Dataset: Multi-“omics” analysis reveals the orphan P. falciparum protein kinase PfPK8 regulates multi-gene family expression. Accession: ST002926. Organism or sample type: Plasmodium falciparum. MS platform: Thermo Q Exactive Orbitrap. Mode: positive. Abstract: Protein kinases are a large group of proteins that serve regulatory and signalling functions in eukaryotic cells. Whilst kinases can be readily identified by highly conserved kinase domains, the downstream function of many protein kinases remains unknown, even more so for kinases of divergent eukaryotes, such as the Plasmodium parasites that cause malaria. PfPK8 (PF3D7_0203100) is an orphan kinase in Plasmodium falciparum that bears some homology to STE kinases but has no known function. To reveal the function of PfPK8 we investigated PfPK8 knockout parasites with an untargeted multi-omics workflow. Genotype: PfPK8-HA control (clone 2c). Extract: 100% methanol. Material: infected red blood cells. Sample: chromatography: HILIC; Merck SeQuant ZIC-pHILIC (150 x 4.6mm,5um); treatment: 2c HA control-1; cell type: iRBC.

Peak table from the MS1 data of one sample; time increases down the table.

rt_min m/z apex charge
13.50 479.272 2.5e5 1
13.50 677.134 2.2e5 -
13.50 334.259 1.9e5 -
13.50 571.309 1.8e5 -
13.50 261.119 1.6e5 -
13.50 355.246 1.3e5 -
13.50 309.049 1.3e5 -
13.50 195.065 1.2e5 -
13.50 456.209 1.2e5 -
13.51 413.791 3.2e5 -
13.51 146.165 2.2e5 -
13.51 220.082 2.0e5 -
13.51 190.107 1.9e5 -
13.51 307.212 1.7e5 -
13.51 586.168 1.6e5 -
13.51 302.899 1.3e5 -
13.55 655.154 4.4e5 1
13.55 717.115 4.4e5 1
13.55 340.216 3.9e5 -
13.55 386.026 3.8e5 -
13.55 732.192 3.3e5 1
13.55 1042.196 3.2e5 1
13.55 385.075 2.8e5 -
13.55 560.161 2.3e5 -
13.55 392.034 2.1e5 -
13.55 308.053 2.1e5 -
13.55 269.074 2.1e5 -
13.55 87.016 1.5e5 -
13.55 1064.173 1.4e5 -
13.55 98.984 1.3e5 -
13.56 136.062 1.2e6 1
13.56 250.048 5.2e5 -
13.56 97.029 2.6e5 -
13.56 340.316 2.0e5 -
13.58 426.048 5.0e5 -
13.58 348.140 1.6e5 -
13.58 409.138 1.2e5 -
13.59 100.112 1.9e5 -
13.61 348.115 6.0e5 -
13.61 340.304 4.9e5 -
